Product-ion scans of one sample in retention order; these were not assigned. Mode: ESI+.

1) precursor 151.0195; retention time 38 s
66.019 = 33; 67.020 = 7; 68.982 = 100; 69.984 = 17; 70.980 = 6; 82.015 = 14; 86.991 = 15; 96.989 = 19; 110.009 = 49; 111.010 = 10; 128.021 = 17; 129.019 = 6

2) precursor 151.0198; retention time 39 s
66.019 = 26; 67.020 = 4; 68.982 = 100; 69.983 = 11; 70.979 = 8; 82.014 = 17; 86.993 = 26; 87.992 = 6; 96.988 = 12; 110.009 = 49; 111.009 = 5; 112.005 = 6; 128.019 = 20

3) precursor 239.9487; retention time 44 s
80.056 = 5; 84.959 = 100; 98.955 = 7; 124.938 = 5; 138.969 = 8; 143.021 = 5; 154.954 = 8; 170.940 = 5; 172.937 = 6; 182.982 = 6; 198.934 = 12; 200.960 = 11; 216.950 = 9

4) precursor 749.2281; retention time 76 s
167.066 = 8; 177.053 = 13; 195.064 = 100; 195.132 = 9; 196.069 = 9; 197.077 = 6; 213.076 = 99; 214.076 = 17; 339.114 = 6; 357.122 = 7; 375.120 = 5

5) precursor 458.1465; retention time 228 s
69.032 = 11; 73.028 = 7; 85.028 = 65; 86.029 = 6; 87.050 = 8; 91.040 = 25; 97.030 = 11; 109.027 = 10; 115.036 = 6; 127.038 = 32; 128.042 = 6; 134.061 = 14; 145.050 = 100; 146.066 = 6; 158.059 = 16; 163.059 = 50; 163.089 = 16; 213.027 = 4; 278.103 = 6; 296.111 = 79; 297.117 = 17; 325.110 = 6; 348.365 = 7

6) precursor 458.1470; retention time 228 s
73.028 = 5; 81.051 = 5; 85.029 = 87; 87.045 = 8; 91.040 = 10; 97.030 = 29; 103.039 = 5; 109.028 = 8; 115.041 = 6; 127.041 = 35; 128.048 = 5; 134.057 = 5; 145.049 = 100; 146.054 = 7; 158.057 = 8; 159.055 = 5; 160.073 = 5; 163.059 = 48; 164.062 = 7; 176.071 = 7; 260.085 = 5; 278.104 = 8; 279.114 = 4; 292.128 = 5; 296.113 = 79; 297.119 = 13; 298.124 = 5; 325.111 = 8

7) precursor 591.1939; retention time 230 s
85.029 = 32; 91.039 = 4; 97.032 = 5; 127.038 = 14; 145.049 = 89; 163.061 = 100; 164.064 = 10; 296.107 = 5; 325.110 = 23

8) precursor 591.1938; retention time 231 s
85.028 = 34; 91.039 = 5; 97.030 = 4; 103.042 = 5; 127.038 = 13; 145.049 = 84; 146.053 = 7; 163.061 = 100; 164.063 = 8; 296.114 = 6; 325.113 = 17

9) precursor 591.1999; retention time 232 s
85.028 = 34; 91.041 = 5; 97.026 = 4; 127.040 = 14; 145.049 = 74; 146.052 = 5; 163.060 = 100; 164.064 = 8; 296.121 = 5; 325.116 = 15

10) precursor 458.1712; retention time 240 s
69.034 = 4; 73.026 = 5; 85.029 = 60; 87.044 = 4; 91.039 = 19; 97.028 = 22; 99.047 = 4; 115.040 = 4; 116.047 = 5; 127.040 = 37; 134.060 = 7; 145.049 = 100; 146.051 = 7; 158.059 = 12; 163.061 = 34; 164.077 = 6; 176.072 = 5; 296.114 = 49; 297.119 = 10

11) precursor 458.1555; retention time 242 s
69.034 = 5; 85.028 = 75; 86.030 = 6; 87.046 = 5; 91.039 = 16; 97.027 = 6; 103.034 = 5; 109.026 = 10; 115.037 = 7; 127.038 = 22; 134.059 = 6; 145.049 = 100; 146.050 = 6; 152.071 = 5; 158.058 = 14; 163.060 = 44; 296.115 = 75; 297.125 = 9; 325.109 = 6

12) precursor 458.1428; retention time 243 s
69.035 = 5; 73.026 = 5; 81.032 = 4; 85.030 = 61; 86.032 = 9; 91.037 = 15; 97.028 = 20; 99.047 = 5; 109.030 = 7; 127.038 = 33; 134.057 = 11; 145.050 = 100; 146.059 = 6; 158.062 = 14; 163.060 = 41; 296.114 = 87; 297.116 = 13; 298.124 = 4; 325.115 = 7

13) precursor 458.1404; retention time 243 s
69.033 = 7; 73.027 = 7; 85.028 = 84; 91.039 = 20; 97.028 = 18; 99.045 = 4; 103.038 = 4; 109.027 = 6; 115.039 = 6; 127.038 = 34; 127.089 = 5; 134.065 = 7; 145.049 = 100; 158.058 = 15; 163.058 = 36; 164.069 = 4; 260.093 = 5; 278.102 = 6; 296.112 = 88; 297.114 = 8; 325.123 = 7

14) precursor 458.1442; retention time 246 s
69.035 = 5; 85.028 = 92; 91.038 = 15; 97.031 = 11; 99.044 = 8; 109.028 = 6; 127.040 = 28; 134.057 = 5; 145.050 = 100; 146.051 = 6; 158.058 = 12; 163.060 = 46; 164.066 = 6; 278.098 = 4; 296.113 = 64; 297.114 = 13; 298.115 = 4; 325.105 = 9

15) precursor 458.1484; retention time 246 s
69.032 = 8; 73.026 = 5; 85.028 = 87; 86.034 = 4; 87.045 = 7; 91.039 = 15; 97.028 = 22; 109.030 = 7; 115.041 = 5; 127.040 = 37; 134.059 = 12; 145.049 = 100; 146.054 = 7; 158.060 = 13; 163.059 = 64; 164.066 = 5; 296.113 = 69; 297.108 = 14

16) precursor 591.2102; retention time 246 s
85.028 = 34; 91.039 = 8; 97.027 = 7; 127.040 = 16; 145.049 = 97; 146.054 = 8; 163.060 = 100; 164.067 = 9; 296.116 = 9; 325.115 = 18

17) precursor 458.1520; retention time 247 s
69.031 = 7; 85.028 = 86; 91.039 = 15; 97.029 = 16; 127.039 = 32; 134.056 = 5; 145.049 = 100; 158.061 = 12; 162.074 = 5; 163.060 = 51; 176.068 = 4; 296.115 = 71; 297.118 = 11; 298.116 = 5; 325.115 = 5

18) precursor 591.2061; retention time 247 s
85.028 = 38; 91.037 = 7; 97.027 = 7; 127.039 = 14; 145.049 = 94; 146.052 = 7; 163.061 = 100; 164.066 = 8; 296.110 = 7; 325.113 = 17

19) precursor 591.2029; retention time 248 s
85.028 = 34; 91.039 = 6; 97.031 = 4; 127.038 = 13; 145.050 = 93; 146.053 = 7; 163.061 = 100; 164.065 = 8; 296.112 = 6; 325.115 = 19

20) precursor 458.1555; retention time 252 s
69.034 = 7; 85.028 = 95; 86.033 = 5; 87.042 = 5; 91.039 = 15; 97.028 = 18; 109.029 = 9; 127.038 = 36; 134.059 = 12; 145.049 = 100; 146.054 = 5; 158.058 = 14; 163.060 = 44; 164.058 = 5; 176.071 = 6; 296.112 = 80; 297.116 = 14; 325.113 = 5

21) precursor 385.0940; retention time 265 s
85.029 = 16; 97.027 = 7; 105.018 = 5; 109.028 = 8; 127.038 = 18; 137.060 = 100; 138.065 = 7; 145.045 = 7; 159.052 = 5; 163.039 = 6; 164.038 = 5; 189.130 = 8

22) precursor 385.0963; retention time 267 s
73.031 = 4; 81.032 = 4; 85.028 = 12; 105.017 = 4; 109.028 = 9; 127.038 = 18; 137.059 = 100; 138.062 = 10; 163.041 = 8

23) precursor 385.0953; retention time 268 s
85.027 = 10; 109.028 = 11; 127.042 = 7; 137.059 = 100; 138.061 = 11; 159.028 = 5; 163.038 = 4

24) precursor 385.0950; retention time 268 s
81.033 = 5; 85.028 = 12; 99.044 = 6; 105.018 = 5; 109.030 = 7; 127.038 = 9; 137.059 = 100; 138.061 = 12; 138.092 = 5; 159.029 = 12

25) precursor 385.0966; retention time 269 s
85.027 = 13; 105.018 = 6; 109.029 = 6; 127.040 = 8; 137.059 = 100; 138.065 = 11; 145.046 = 6; 159.029 = 6

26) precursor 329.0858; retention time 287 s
77.037 = 6; 97.054 = 7; 103.057 = 14; 107.047 = 13; 131.050 = 100; 132.053 = 12; 135.043 = 31; 163.041 = 16; 181.056 = 10

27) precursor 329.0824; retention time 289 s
77.040 = 5; 103.053 = 20; 107.050 = 12; 131.049 = 100; 132.055 = 15; 135.046 = 30; 136.046 = 5; 163.044 = 10; 181.049 = 5

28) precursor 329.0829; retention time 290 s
77.037 = 6; 103.055 = 20; 131.049 = 100; 132.052 = 10; 135.044 = 40; 136.043 = 4; 163.039 = 14; 164.044 = 4; 181.053 = 4

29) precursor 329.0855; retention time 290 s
77.036 = 6; 103.054 = 16; 107.051 = 10; 131.048 = 100; 132.057 = 8; 135.045 = 24; 163.038 = 12; 181.046 = 7

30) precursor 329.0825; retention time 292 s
79.053 = 6; 103.056 = 18; 107.050 = 12; 131.049 = 100; 132.052 = 9; 135.043 = 34; 163.037 = 17

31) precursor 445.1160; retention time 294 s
113.022 = 8; 145.028 = 15; 177.054 = 100; 178.057 = 10

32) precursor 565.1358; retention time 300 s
325.068 = 16; 355.093 = 13; 379.078 = 38; 391.096 = 16; 397.091 = 32; 409.090 = 66; 410.095 = 20; 415.102 = 13; 427.100 = 100; 428.109 = 19; 439.102 = 13; 445.113 = 54; 446.121 = 12; 451.113 = 19; 457.099 = 34; 463.102 = 12; 469.121 = 30; 475.109 = 27; 481.115 = 34; 493.116 = 27; 499.118 = 36; 500.128 = 17; 511.125 = 74; 512.142 = 13; 529.131 = 63; 530.138 = 14; 547.139 = 40; 548.143 = 17

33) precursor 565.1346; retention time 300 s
337.070 = 18; 349.076 = 11; 355.114 = 11; 379.085 = 37; 391.078 = 17; 397.091 = 28; 409.093 = 73; 410.096 = 14; 421.083 = 14; 427.099 = 100; 428.105 = 26; 433.108 = 16; 445.115 = 30; 446.117 = 16; 451.091 = 15; 457.111 = 25; 469.110 = 29; 475.114 = 15; 481.118 = 33; 482.113 = 10; 493.111 = 22; 499.126 = 27; 511.116 = 73; 512.131 = 28; 529.130 = 73; 530.135 = 30; 547.145 = 35; 548.142 = 16

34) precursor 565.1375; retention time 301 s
325.071 = 12; 355.084 = 15; 379.080 = 31; 391.076 = 15; 391.126 = 14; 397.085 = 15; 409.097 = 61; 410.096 = 26; 415.105 = 12; 421.108 = 9; 427.104 = 100; 428.100 = 24; 439.101 = 10; 445.108 = 28; 446.121 = 11; 457.118 = 26; 469.128 = 21; 470.112 = 11; 481.119 = 30; 493.118 = 26; 499.129 = 23; 500.142 = 13; 511.119 = 70; 512.122 = 20; 529.135 = 65; 530.131 = 33; 547.147 = 36; 548.135 = 11

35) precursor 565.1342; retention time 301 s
325.071 = 23; 337.067 = 15; 379.080 = 56; 391.085 = 17; 397.084 = 29; 409.097 = 70; 410.093 = 33; 415.091 = 16; 421.091 = 11; 427.106 = 100; 428.104 = 21; 439.104 = 13; 445.109 = 32; 451.092 = 18; 457.113 = 21; 469.106 = 33; 475.106 = 14; 481.107 = 33; 482.121 = 14; 493.117 = 26; 493.202 = 12; 499.124 = 34; 511.124 = 68; 512.125 = 18; 529.142 = 84; 530.128 = 20; 547.142 = 48; 548.137 = 21

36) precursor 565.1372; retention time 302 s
325.075 = 17; 355.082 = 20; 379.086 = 25; 380.085 = 11; 391.080 = 21; 397.088 = 12; 397.131 = 17; 398.091 = 9; 409.094 = 73; 410.098 = 13; 427.104 = 100; 428.107 = 22; 439.104 = 17; 445.122 = 20; 446.109 = 11; 457.117 = 26; 469.113 = 18; 475.115 = 14; 481.117 = 23; 493.117 = 18; 499.123 = 35; 500.126 = 10; 511.130 = 67; 512.116 = 34; 529.136 = 68; 530.134 = 22; 547.159 = 33; 548.147 = 15

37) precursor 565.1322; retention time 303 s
307.055 = 11; 325.070 = 10; 337.075 = 11; 355.097 = 10; 379.084 = 21; 379.146 = 11; 391.083 = 21; 392.086 = 11; 397.095 = 16; 409.094 = 81; 410.083 = 15; 415.103 = 11; 427.104 = 100; 428.124 = 22; 433.084 = 14; 445.110 = 31; 457.105 = 28; 469.118 = 16; 481.112 = 27; 493.101 = 12; 494.126 = 10; 499.120 = 42; 511.120 = 67; 512.136 = 22; 529.142 = 57; 530.143 = 28; 547.138 = 37; 548.156 = 12

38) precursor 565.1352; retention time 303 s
325.113 = 8; 337.064 = 13; 355.084 = 13; 379.083 = 34; 391.079 = 15; 397.084 = 16; 409.092 = 60; 410.101 = 12; 427.100 = 100; 428.100 = 11; 445.116 = 15; 446.100 = 9; 457.108 = 20; 458.116 = 8; 463.098 = 10; 469.117 = 14; 475.124 = 13; 476.134 = 9; 481.110 = 19; 481.192 = 9; 493.111 = 11; 499.118 = 30; 500.115 = 12; 511.120 = 36; 512.129 = 14; 529.143 = 29; 530.132 = 11; 547.146 = 27

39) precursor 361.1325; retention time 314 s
93.068 = 14; 111.083 = 7; 119.083 = 5; 135.081 = 16; 137.095 = 14; 151.069 = 9; 153.091 = 22; 163.075 = 49; 164.078 = 7; 181.087 = 100; 182.085 = 5; 199.097 = 42; 301.182 = 6

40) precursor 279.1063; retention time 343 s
91.054 = 18; 93.069 = 19; 97.029 = 100; 105.070 = 41; 107.087 = 20; 117.069 = 26; 118.078 = 34; 119.086 = 40; 121.065 = 25; 131.086 = 20; 133.065 = 16; 135.079 = 26; 143.086 = 23; 145.066 = 37; 146.073 = 92; 147.079 = 15; 149.060 = 23; 156.093 = 20; 159.085 = 15; 159.114 = 23; 163.077 = 34; 164.083 = 35; 165.088 = 15; 169.101 = 59; 187.113 = 24; 197.098 = 49; 215.106 = 30; 225.093 = 21

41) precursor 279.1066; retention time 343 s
79.054 = 16; 91.054 = 22; 93.069 = 20; 97.029 = 100; 105.070 = 37; 107.049 = 12; 107.086 = 22; 117.070 = 31; 118.077 = 32; 119.085 = 40; 121.064 = 22; 135.079 = 29; 143.087 = 17; 145.064 = 31; 146.073 = 91; 147.079 = 21; 149.059 = 15; 156.094 = 21; 159.117 = 20; 163.077 = 29; 164.083 = 24; 165.088 = 14; 169.101 = 56; 182.073 = 15; 187.111 = 16; 197.096 = 53; 215.106 = 22; 225.090 = 15

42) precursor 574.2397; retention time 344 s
261.112 = 43; 262.116 = 6; 279.123 = 100; 280.129 = 22; 296.150 = 9

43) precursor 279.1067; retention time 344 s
79.053 = 17; 91.055 = 23; 97.028 = 95; 105.069 = 45; 107.085 = 23; 117.070 = 34; 118.078 = 37; 119.085 = 54; 121.064 = 25; 131.085 = 18; 135.081 = 29; 143.085 = 20; 145.065 = 39; 146.073 = 100; 147.079 = 21; 149.059 = 21; 154.078 = 14; 156.092 = 18; 159.116 = 19; 163.075 = 36; 164.083 = 30; 165.090 = 23; 169.101 = 66; 187.110 = 24; 197.098 = 52; 215.107 = 22; 225.091 = 19; 243.103 = 15

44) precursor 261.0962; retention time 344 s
79.054 = 15; 91.053 = 34; 93.069 = 17; 97.029 = 34; 105.071 = 39; 107.086 = 15; 117.070 = 65; 118.077 = 31; 119.086 = 61; 121.065 = 22; 129.072 = 24; 131.054 = 15; 135.079 = 24; 141.069 = 16; 142.078 = 14; 145.066 = 42; 146.072 = 100; 147.076 = 15; 149.062 = 20; 154.077 = 17; 155.084 = 15; 157.100 = 13; 159.080 = 17; 163.073 = 17; 164.084 = 16; 169.101 = 47; 197.098 = 28; 225.092 = 15

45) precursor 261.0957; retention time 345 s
79.055 = 16; 91.055 = 36; 97.029 = 33; 105.071 = 41; 117.069 = 43; 118.077 = 51; 119.087 = 64; 121.062 = 22; 129.067 = 16; 131.049 = 22; 131.086 = 18; 133.066 = 13; 135.079 = 16; 143.085 = 23; 145.065 = 40; 145.101 = 15; 146.073 = 100; 147.074 = 18; 149.060 = 31; 154.078 = 22; 155.087 = 16; 156.091 = 13; 159.119 = 14; 164.083 = 24; 169.103 = 54; 182.073 = 17; 184.086 = 13; 197.094 = 33

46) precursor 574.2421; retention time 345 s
261.113 = 38; 262.113 = 9; 279.123 = 100; 280.125 = 18; 296.148 = 8

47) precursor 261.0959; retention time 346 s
79.056 = 19; 91.056 = 30; 93.069 = 22; 97.028 = 52; 105.070 = 57; 107.086 = 19; 117.069 = 67; 118.076 = 53; 119.085 = 70; 121.065 = 26; 129.070 = 14; 131.091 = 14; 133.063 = 16; 141.068 = 16; 143.086 = 17; 145.066 = 46; 146.072 = 100; 147.077 = 16; 149.061 = 24; 154.081 = 17; 155.087 = 16; 159.116 = 17; 163.071 = 18; 164.084 = 18; 169.100 = 35; 170.107 = 16; 182.076 = 14; 197.094 = 28

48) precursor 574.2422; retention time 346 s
261.112 = 41; 262.117 = 7; 279.123 = 100; 280.128 = 17; 296.153 = 6

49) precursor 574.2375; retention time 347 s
261.113 = 44; 262.114 = 8; 279.124 = 100; 280.126 = 19; 296.149 = 8

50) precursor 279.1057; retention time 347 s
79.054 = 18; 91.054 = 27; 93.070 = 17; 97.029 = 100; 105.070 = 42; 107.086 = 24; 117.070 = 36; 118.077 = 40; 119.086 = 49; 121.064 = 25; 131.086 = 14; 135.080 = 31; 143.085 = 17; 145.064 = 41; 146.072 = 92; 147.079 = 23; 149.059 = 22; 154.079 = 15; 156.094 = 15; 159.116 = 19; 163.076 = 37; 164.082 = 28; 165.091 = 15; 169.101 = 62; 187.110 = 21; 197.096 = 60; 215.106 = 21; 225.091 = 23

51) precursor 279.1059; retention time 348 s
79.055 = 16; 91.056 = 22; 93.071 = 15; 97.029 = 100; 105.070 = 43; 107.085 = 17; 117.070 = 29; 118.077 = 36; 119.085 = 49; 121.065 = 19; 133.065 = 14; 135.080 = 34; 143.084 = 13; 145.065 = 38; 146.072 = 91; 147.078 = 20; 149.061 = 20; 156.092 = 17; 159.080 = 14; 159.117 = 19; 163.076 = 35; 164.084 = 26; 165.089 = 15; 169.101 = 58; 187.114 = 20; 197.096 = 54; 215.107 = 25; 225.091 = 24

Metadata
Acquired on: micrOTOF-Q II
Run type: pooled QC
Data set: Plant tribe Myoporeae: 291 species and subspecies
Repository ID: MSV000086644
